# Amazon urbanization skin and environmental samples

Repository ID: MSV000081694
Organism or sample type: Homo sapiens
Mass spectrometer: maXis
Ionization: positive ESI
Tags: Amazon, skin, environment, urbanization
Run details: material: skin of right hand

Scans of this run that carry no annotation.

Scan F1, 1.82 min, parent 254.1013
83.024: 586
151.071: 623
159.062: 596
170.079: 733
172.093: 972
193.052: 596
193.082: 917
193.162: 669
195.100: 980
254.098: 999

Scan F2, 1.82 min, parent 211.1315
91.055: 821
107.055: 811
108.026: 662
137.095: 683
153.072: 910
157.050: 801
158.088: 643
167.010: 662
173.052: 672
195.124: 999

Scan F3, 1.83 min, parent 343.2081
137.098: 126
157.084: 140
159.075: 135
182.086: 110
183.098: 999
184.103: 135
203.099: 101
209.058: 104
238.973: 99
309.167: 101

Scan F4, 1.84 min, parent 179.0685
81.066: 515
95.051: 530
111.976: 553
127.007: 538
143.106: 999
147.047: 615
155.048: 546
160.082: 553
171.085: 830
179.070: 615

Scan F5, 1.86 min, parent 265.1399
111.121: 534
155.073: 625
176.044: 526
177.956: 602
183.058: 709
188.067: 526
202.063: 534
205.105: 648
223.128: 679
265.138: 999

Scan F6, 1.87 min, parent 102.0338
79.019: 999
79.040: 47
79.104: 38
82.022: 44
84.959: 120
88.023: 585
95.032: 288
100.036: 209

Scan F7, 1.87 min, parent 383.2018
157.082: 338
167.071: 285
183.097: 687
184.100: 406
223.092: 999
225.109: 931
249.147: 308
251.128: 380
268.097: 296
293.166: 285

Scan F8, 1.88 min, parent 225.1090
149.102: 223
151.096: 186
182.988: 191
183.102: 254
184.103: 197
207.099: 184
207.135: 230
209.120: 272
209.155: 238
225.109: 999

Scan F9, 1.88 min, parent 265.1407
101.061: 302
125.098: 269
177.093: 261
183.101: 273
195.074: 241
201.039: 245
205.087: 257
209.110: 228
223.058: 277
265.142: 999

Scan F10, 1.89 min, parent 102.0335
79.018: 409
80.017: 415
84.957: 331
88.024: 999
88.090: 487
91.028: 493
102.033: 409

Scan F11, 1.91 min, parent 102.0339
79.017: 999
79.078: 45
84.078: 193
84.961: 170
88.023: 700
99.031: 269

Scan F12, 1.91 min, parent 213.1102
121.101: 584
135.122: 728
153.116: 652
157.103: 610
177.125: 584
181.054: 838
196.181: 567
196.911: 593
203.074: 584
213.109: 999

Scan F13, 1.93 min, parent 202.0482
123.081: 103
130.083: 111
130.120: 118
135.027: 106
165.050: 143
165.078: 115
181.073: 112
183.104: 205
185.078: 155
202.049: 999

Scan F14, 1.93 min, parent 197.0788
126.067: 467
131.033: 383
137.141: 435
139.077: 460
152.117: 409
155.091: 389
158.073: 389
174.970: 441
187.063: 409
197.083: 999

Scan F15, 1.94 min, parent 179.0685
91.036: 303
109.043: 303
121.108: 369
136.053: 350
143.108: 999
155.991: 313
171.085: 364
175.030: 360
176.052: 331
179.068: 836

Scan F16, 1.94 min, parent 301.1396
102.088: 365
116.066: 612
127.078: 419
158.997: 414
165.104: 370
217.055: 381
240.244: 591
283.030: 408
285.277: 457
301.138: 999

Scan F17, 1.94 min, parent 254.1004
84.961: 344
125.096: 356
125.136: 384
172.097: 999
176.121: 435
211.029: 361
222.117: 491
235.080: 378
247.109: 390
254.097: 982

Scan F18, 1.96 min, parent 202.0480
99.041: 188
160.059: 211
168.036: 191
168.054: 201
170.094: 173
183.066: 173
183.101: 176
185.078: 198
185.135: 201
202.050: 999

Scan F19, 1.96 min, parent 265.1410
85.100: 430
137.132: 387
163.114: 360
205.101: 376
208.102: 376
222.093: 451
230.044: 328
241.009: 338
247.240: 381
265.140: 999

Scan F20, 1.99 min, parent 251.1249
83.089: 362
123.081: 243
127.078: 300
167.077: 270
171.109: 261
175.109: 331
205.013: 318
233.090: 261
235.028: 283
251.125: 999

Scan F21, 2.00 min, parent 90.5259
79.018: 999
88.024: 487
88.177: 162

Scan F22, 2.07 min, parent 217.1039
144.081: 627
157.085: 445
158.080: 761
160.105: 530
165.086: 560
171.097: 420
176.935: 426
181.089: 847
183.100: 853
217.105: 999

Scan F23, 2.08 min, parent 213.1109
87.042: 351
111.077: 341
123.083: 356
125.988: 519
137.091: 346
172.034: 341
194.125: 732
195.141: 381
201.044: 381
213.108: 999

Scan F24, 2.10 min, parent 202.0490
88.041: 115
137.094: 95
143.065: 97
143.103: 99
159.052: 113
167.071: 105
177.930: 115
180.077: 115
183.101: 139
202.047: 999

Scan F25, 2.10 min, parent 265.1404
120.082: 303
122.070: 303
123.111: 336
143.096: 307
181.076: 322
194.089: 327
199.955: 380
224.038: 360
236.983: 355
265.142: 999

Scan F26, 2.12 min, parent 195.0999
108.975: 388
109.066: 322
135.099: 275
138.040: 294
150.059: 401
161.100: 294
170.969: 290
177.053: 392
177.143: 373
195.101: 999

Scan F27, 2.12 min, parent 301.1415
114.095: 232
141.091: 225
165.097: 232
213.163: 239
220.104: 239
234.020: 297
258.250: 406
275.162: 225
281.203: 266
301.144: 999

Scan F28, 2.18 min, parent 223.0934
137.066: 112
149.096: 117
153.128: 103
154.057: 103
155.108: 114
177.080: 120
187.128: 115
198.137: 107
212.029: 130
223.095: 999

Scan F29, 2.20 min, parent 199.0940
105.066: 491
123.041: 483
139.042: 649
139.117: 558
160.140: 483
176.069: 549
180.071: 566
181.088: 866
187.077: 491
188.068: 999

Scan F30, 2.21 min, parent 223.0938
115.025: 108
124.992: 105
132.965: 115
139.117: 113
142.061: 103
145.075: 132
200.006: 119
201.070: 105
207.139: 178
223.093: 999

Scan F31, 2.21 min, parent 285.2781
85.102: 297
89.061: 281
114.091: 277
129.054: 277
160.087: 272
225.101: 268
227.009: 268
267.122: 281
269.212: 272
285.275: 999

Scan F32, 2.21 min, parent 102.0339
79.018: 999
84.082: 430
84.961: 591
88.025: 741
91.031: 623
97.127: 462

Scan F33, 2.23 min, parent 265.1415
115.077: 267
135.081: 276
146.094: 280
197.126: 289
213.102: 357
220.115: 271
239.099: 383
247.146: 323
249.143: 293
265.138: 999

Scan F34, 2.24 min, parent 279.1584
149.022: 999
150.024: 232
175.109: 212
185.065: 256
198.118: 355
219.028: 405
221.079: 246
223.100: 212
243.032: 222
263.235: 226

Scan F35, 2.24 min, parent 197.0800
96.994: 436
105.069: 436
133.098: 362
136.071: 362
137.060: 436
155.072: 379
155.106: 522
177.027: 408
178.097: 408
197.077: 999

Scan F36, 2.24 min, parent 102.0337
79.018: 999
82.023: 586
88.024: 385
97.029: 290
100.034: 352

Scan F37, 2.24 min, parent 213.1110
111.121: 588
125.989: 999
139.089: 607
163.039: 637
167.063: 627
171.094: 607
172.120: 843
173.058: 607
195.127: 656
213.115: 862

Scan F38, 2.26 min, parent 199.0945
83.049: 573
95.049: 859
111.082: 534
121.062: 519
140.047: 999
155.070: 596
157.088: 589
158.092: 558
181.084: 565
199.091: 736

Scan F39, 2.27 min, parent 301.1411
137.059: 999
187.069: 343
192.114: 406
250.757: 432
256.086: 364
257.236: 468
258.245: 343
266.187: 359
269.068: 432
299.226: 349

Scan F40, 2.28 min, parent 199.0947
90.018: 603
99.054: 711
137.096: 999
158.001: 558
158.166: 639
158.958: 648
181.086: 720
183.060: 594
189.081: 765
199.091: 801

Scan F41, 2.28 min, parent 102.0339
79.016: 463
82.021: 719
88.024: 999
100.036: 877

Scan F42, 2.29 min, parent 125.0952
84.962: 209
89.062: 315
93.025: 293
107.089: 377
114.032: 80
125.096: 999

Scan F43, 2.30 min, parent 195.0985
135.100: 999
150.900: 566
151.008: 619
165.994: 557
167.064: 628
171.966: 583
175.033: 619
177.090: 857
179.093: 583
195.101: 893

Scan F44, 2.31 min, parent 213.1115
125.989: 646
151.076: 999
152.036: 620
153.106: 698
155.038: 577
155.108: 801
177.093: 595
189.073: 586
193.082: 715
195.113: 878

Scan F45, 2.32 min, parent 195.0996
117.073: 251
119.982: 270
131.092: 231
134.063: 305
135.083: 289
137.096: 231
149.094: 405
170.978: 247
177.018: 281
195.097: 999

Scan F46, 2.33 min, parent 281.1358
76.076: 270
105.069: 283
222.084: 308
223.097: 354
223.205: 270
238.049: 291
241.033: 287
263.162: 379
265.145: 441
281.137: 999

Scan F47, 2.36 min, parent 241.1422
137.131: 202
140.045: 395
155.070: 454
161.132: 286
165.058: 215
167.107: 205
181.045: 269
223.133: 318
231.055: 205
241.140: 999

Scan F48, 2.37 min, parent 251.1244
99.045: 440
161.057: 276
176.086: 264
189.092: 264
204.143: 264
233.090: 280
234.108: 264
235.159: 308
237.019: 276
251.123: 999

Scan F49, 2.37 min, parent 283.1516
83.084: 145
91.055: 156
165.089: 138
167.107: 140
172.071: 140
208.013: 143
209.058: 151
265.143: 279
281.175: 143
283.151: 999

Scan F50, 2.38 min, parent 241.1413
99.042: 272
101.063: 372
109.065: 234
127.083: 246
181.087: 393
185.051: 234
197.139: 246
207.137: 349
223.134: 325
241.140: 999

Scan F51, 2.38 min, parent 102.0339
79.018: 741
88.023: 999

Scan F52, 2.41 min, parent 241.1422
105.071: 202
123.116: 220
171.102: 196
181.082: 327
183.096: 372
207.137: 291
219.131: 247
223.097: 223
225.179: 211
241.139: 999

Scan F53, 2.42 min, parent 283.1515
107.086: 155
111.083: 164
125.103: 128
142.951: 120
179.116: 125
223.098: 123
247.140: 172
265.143: 222
267.177: 121
283.153: 999

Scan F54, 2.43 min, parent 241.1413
99.044: 673
112.022: 500
125.092: 760
143.070: 535
177.058: 637
179.103: 521
195.096: 528
207.131: 644
207.151: 514
223.135: 999

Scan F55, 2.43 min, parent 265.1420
95.085: 187
120.080: 252
143.094: 187
151.079: 200
191.085: 227
205.089: 290
207.093: 262
219.066: 367
249.204: 195
265.141: 999

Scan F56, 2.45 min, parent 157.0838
83.084: 179
96.054: 168
111.080: 331
113.099: 168
138.101: 176
139.073: 334
139.112: 255
140.107: 174
155.053: 185
157.084: 999

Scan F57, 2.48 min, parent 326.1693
151.075: 196
170.060: 157
233.122: 171
267.268: 159
278.151: 190
280.166: 725
283.053: 231
285.279: 299
316.134: 181
326.172: 999

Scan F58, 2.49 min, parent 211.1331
105.071: 521
151.118: 696
165.127: 563
166.132: 691
167.078: 999
175.102: 648
193.141: 739
195.097: 696
195.125: 842
211.134: 751

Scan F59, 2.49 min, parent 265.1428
99.046: 566
120.082: 895
173.063: 888
177.061: 517
185.086: 517
186.072: 552
205.078: 720
209.114: 692
219.148: 699
249.142: 999

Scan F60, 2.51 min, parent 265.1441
120.083: 315
139.121: 265
183.101: 287
187.112: 353
189.129: 296
207.030: 261
207.099: 419
223.087: 300
249.116: 435
265.142: 999

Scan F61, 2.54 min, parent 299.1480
149.098: 429
150.132: 356
179.032: 356
233.127: 447
235.101: 488
240.241: 374
257.246: 999
258.254: 370
297.130: 557
297.155: 429

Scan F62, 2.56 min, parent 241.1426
95.086: 298
125.099: 293
129.067: 230
172.095: 271
181.086: 293
183.102: 355
207.140: 550
224.139: 286
225.152: 461
241.139: 999

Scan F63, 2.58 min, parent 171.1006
97.025: 341
109.105: 288
110.034: 322
111.081: 502
142.056: 312
147.045: 283
153.089: 979
154.102: 292
155.068: 356
171.100: 999

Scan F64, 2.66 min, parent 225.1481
99.042: 701
107.087: 761
121.098: 707
123.117: 999
140.046: 682
149.062: 902
155.071: 981
189.129: 725
207.105: 993
209.153: 877

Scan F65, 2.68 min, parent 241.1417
99.045: 155
109.066: 191
123.079: 165
131.085: 145
132.102: 183
149.097: 162
155.106: 162
205.123: 233
207.137: 195
241.141: 999

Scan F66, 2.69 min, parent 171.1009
85.047: 434
87.049: 459
91.057: 484
93.071: 720
111.045: 714
113.057: 459
147.073: 608
153.093: 999
161.079: 440
171.099: 701

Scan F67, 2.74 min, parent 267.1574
109.065: 118
139.050: 89
149.098: 71
209.118: 90
221.155: 73
231.133: 111
249.109: 150
249.143: 170
251.130: 92
267.156: 999

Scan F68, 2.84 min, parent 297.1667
123.078: 227
137.071: 209
145.110: 219
155.073: 222
181.046: 280
188.152: 230
233.149: 227
239.240: 230
257.248: 650
297.167: 999

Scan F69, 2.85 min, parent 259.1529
95.090: 772
97.065: 734
101.061: 999
146.044: 753
181.122: 715
201.098: 614
223.130: 595
225.145: 727
240.157: 740
241.141: 942

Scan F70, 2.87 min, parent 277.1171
107.082: 359
120.079: 999
127.125: 374
149.022: 532
166.085: 560
171.066: 420
231.114: 349
241.143: 399
243.156: 582
277.117: 722

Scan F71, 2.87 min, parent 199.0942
95.086: 423
107.087: 405
119.088: 441
125.100: 517
138.140: 417
157.055: 500
178.022: 429
180.071: 511
180.154: 464
199.092: 999

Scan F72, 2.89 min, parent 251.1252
136.084: 154
161.062: 150
168.988: 140
175.118: 178
205.085: 160
214.109: 214
220.109: 210
232.129: 212
233.120: 256
251.126: 999

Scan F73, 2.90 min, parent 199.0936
111.081: 192
121.098: 178
123.083: 218
125.097: 241
135.120: 178
143.008: 197
163.075: 225
166.122: 180
177.045: 180
199.096: 999

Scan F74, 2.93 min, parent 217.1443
125.096: 233
139.111: 295
155.072: 207
181.122: 174
186.075: 274
189.092: 235
196.084: 201
201.114: 229
205.091: 221
217.144: 999

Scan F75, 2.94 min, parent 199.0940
84.049: 183
95.053: 196
121.064: 216
135.083: 172
139.109: 368
171.086: 212
182.131: 165
183.103: 326
188.090: 170
199.092: 999

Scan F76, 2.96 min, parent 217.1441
89.059: 647
113.097: 999
127.083: 561
131.110: 567
145.053: 487
155.070: 691
186.066: 586
189.090: 586
199.095: 666
217.142: 882

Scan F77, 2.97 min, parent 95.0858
81.034: 130
95.086: 999

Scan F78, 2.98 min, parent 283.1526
99.044: 227
165.086: 201
183.101: 223
202.103: 219
225.110: 297
247.130: 482
265.098: 213
265.142: 334
267.162: 318
283.154: 999

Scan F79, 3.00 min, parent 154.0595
111.079: 150
117.066: 185
125.058: 153
127.038: 441
129.040: 150
132.043: 153
135.085: 261
137.096: 167
141.052: 147
154.059: 999

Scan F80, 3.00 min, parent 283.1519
109.066: 285
123.038: 217
189.093: 215
205.123: 251
225.106: 211
246.097: 249
265.141: 482
267.119: 201
267.171: 257
283.151: 999

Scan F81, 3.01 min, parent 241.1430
99.043: 999
107.087: 444
121.099: 406
195.026: 336
205.122: 427
207.099: 410
207.138: 410
223.134: 460
225.142: 336
241.146: 899

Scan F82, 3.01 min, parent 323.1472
139.114: 238
153.091: 281
175.032: 205
223.110: 238
230.113: 216
236.117: 213
265.150: 243
290.102: 232
305.222: 213
323.146: 999

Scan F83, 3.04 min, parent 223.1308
107.090: 190
111.081: 277
127.082: 247
141.940: 187
163.133: 204
166.119: 195
178.166: 212
201.140: 252
207.136: 361
223.130: 999

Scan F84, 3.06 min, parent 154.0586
81.072: 417
95.082: 397
96.093: 568
113.968: 506
121.042: 417
134.065: 438
137.098: 445
143.060: 404
152.065: 479
154.057: 999

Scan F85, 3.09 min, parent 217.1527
113.057: 540
113.098: 602
139.109: 759
143.051: 527
156.095: 506
157.122: 835
158.082: 561
172.138: 520
183.098: 671
217.155: 999

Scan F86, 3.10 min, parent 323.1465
105.071: 120
184.073: 131
187.115: 190
199.053: 207
235.186: 119
238.151: 119
245.109: 152
250.109: 125
265.139: 128
323.146: 999

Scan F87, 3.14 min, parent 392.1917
99.044: 100
160.066: 87
181.047: 65
183.103: 74
191.073: 122
219.101: 73
260.151: 999
261.153: 146
279.133: 75
392.190: 258

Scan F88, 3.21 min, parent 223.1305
91.066: 172
97.994: 184
123.043: 181
137.094: 254
139.117: 174
163.134: 283
201.072: 174
205.131: 181
207.138: 200
223.129: 999

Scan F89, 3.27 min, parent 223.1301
83.089: 210
84.085: 146
127.076: 146
155.070: 136
157.120: 182
165.089: 208
177.053: 166
205.122: 158
207.138: 260
223.130: 999

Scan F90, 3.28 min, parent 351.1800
93.068: 114
191.120: 128
223.126: 130
310.088: 308
333.178: 180
335.181: 155
335.229: 130
349.161: 304
349.191: 124
351.176: 999

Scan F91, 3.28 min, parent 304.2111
108.092: 377
109.064: 441
113.095: 429
153.021: 815
174.110: 405
177.056: 385
179.036: 461
209.116: 425
267.159: 963
304.212: 999

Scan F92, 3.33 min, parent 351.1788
135.079: 159
139.048: 189
183.101: 133
209.052: 210
256.119: 186
290.172: 215
333.199: 192
349.159: 161
349.196: 240
351.178: 999

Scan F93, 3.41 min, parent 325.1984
127.076: 114
151.074: 123
153.091: 142
205.158: 158
221.110: 122
283.153: 127
285.280: 240
295.137: 123
323.184: 149
325.198: 999

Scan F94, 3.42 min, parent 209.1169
121.066: 535
123.082: 756
137.060: 571
163.081: 571
167.140: 542
173.137: 899
177.052: 635
193.045: 556
193.109: 521
209.114: 999

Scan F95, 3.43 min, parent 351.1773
107.048: 115
147.045: 221
153.086: 137
191.108: 128
235.095: 131
289.074: 132
315.183: 146
349.159: 124
349.202: 240
351.177: 999

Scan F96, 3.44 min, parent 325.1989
109.065: 126
125.096: 130
137.098: 113
155.109: 107
285.278: 117
288.197: 107
291.193: 193
308.219: 126
323.148: 142
325.199: 999

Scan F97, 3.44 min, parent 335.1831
119.084: 122
120.083: 100
123.047: 100
165.096: 108
181.054: 109
193.129: 101
299.182: 113
311.043: 103
333.160: 131
335.182: 999

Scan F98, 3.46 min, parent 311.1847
93.070: 448
107.086: 492
125.094: 451
127.075: 551
177.138: 529
229.163: 492
251.163: 518
292.143: 644
293.174: 999
293.209: 651

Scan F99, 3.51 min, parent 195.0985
130.020: 228
136.076: 320
138.054: 272
139.091: 279
143.091: 224
149.021: 228
170.948: 228
177.093: 258
183.047: 265
195.100: 999

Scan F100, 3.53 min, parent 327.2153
99.044: 731
109.063: 999
137.060: 705
191.109: 588
227.165: 653
291.191: 579
309.220: 830
325.161: 860
325.199: 718
327.220: 661

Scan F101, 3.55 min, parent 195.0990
83.084: 131
86.064: 127
111.091: 131
119.086: 139
145.024: 131
173.049: 127
176.076: 135
177.130: 137
191.076: 133
195.099: 999

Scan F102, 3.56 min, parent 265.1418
190.061: 165
201.126: 161
205.084: 329
206.087: 245
246.152: 160
247.139: 281
249.151: 225
259.140: 154
262.991: 175
265.142: 999

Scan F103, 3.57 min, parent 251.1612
133.101: 87
142.066: 78
154.146: 80
162.103: 87
208.096: 80
221.087: 87
233.151: 131
234.117: 89
235.132: 89
251.160: 999

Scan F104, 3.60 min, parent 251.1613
114.068: 174
125.063: 131
147.081: 124
187.093: 195
206.130: 142
221.094: 123
233.107: 129
233.178: 120
239.157: 124
251.161: 999

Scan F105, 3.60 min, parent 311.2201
86.095: 862
125.060: 627
127.110: 553
163.113: 803
175.148: 563
219.148: 553
275.196: 607
293.213: 999
309.121: 504
311.219: 617

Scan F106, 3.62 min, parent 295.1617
139.112: 109
149.136: 146
167.148: 139
175.111: 105
247.168: 105
277.153: 460
278.155: 104
279.161: 189
293.213: 167
295.160: 999

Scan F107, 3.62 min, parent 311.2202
99.045: 708
109.099: 502
127.074: 663
155.105: 511
159.115: 556
209.109: 502
211.167: 677
291.195: 578
293.178: 802
309.166: 999

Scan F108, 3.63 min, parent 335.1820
127.077: 126
142.103: 111
172.070: 159
195.148: 115
291.173: 115
315.155: 165
319.154: 131
319.190: 135
333.180: 150
335.182: 999

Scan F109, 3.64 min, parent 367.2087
99.047: 99
123.080: 106
203.039: 150
251.124: 165
293.133: 146
307.184: 97
347.177: 111
347.183: 120
365.189: 615
367.207: 999

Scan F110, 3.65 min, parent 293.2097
121.039: 520
125.096: 538
149.094: 631
167.142: 999
193.050: 491
209.119: 470
275.164: 681
275.197: 601
277.154: 880
293.208: 762

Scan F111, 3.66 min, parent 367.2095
161.097: 150
163.116: 132
165.089: 167
183.100: 123
251.125: 140
347.187: 136
365.153: 252
365.191: 569
365.237: 214
367.210: 999

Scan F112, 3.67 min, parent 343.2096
113.092: 552
155.106: 661
175.111: 666
203.128: 482
273.189: 487
301.116: 487
305.176: 542
307.186: 467
309.204: 999
327.185: 542

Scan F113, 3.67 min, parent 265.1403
138.094: 637
145.067: 613
157.096: 870
165.094: 604
203.019: 604
205.083: 669
223.132: 878
229.138: 604
247.132: 999
259.108: 725

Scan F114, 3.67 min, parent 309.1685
86.097: 201
95.087: 221
123.080: 196
155.108: 192
209.152: 196
275.168: 355
292.196: 189
293.175: 202
293.215: 286
309.169: 999

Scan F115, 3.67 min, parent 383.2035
123.042: 293
184.074: 520
290.209: 563
309.219: 273
324.112: 322
328.195: 302
367.249: 398
381.192: 398
381.221: 755
383.201: 999

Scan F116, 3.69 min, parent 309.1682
95.047: 195
125.093: 175
127.076: 143
127.115: 188
155.105: 146
171.095: 151
291.157: 172
293.169: 146
293.214: 227
309.166: 999

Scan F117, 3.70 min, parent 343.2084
109.067: 427
113.095: 516
125.094: 443
155.108: 999
181.050: 681
273.184: 443
309.210: 717
325.201: 439
327.169: 491
341.191: 519

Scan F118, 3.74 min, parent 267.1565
94.065: 95
95.089: 124
99.043: 132
149.132: 95
159.115: 133
180.132: 107
209.078: 108
240.111: 96
249.149: 162
267.156: 999
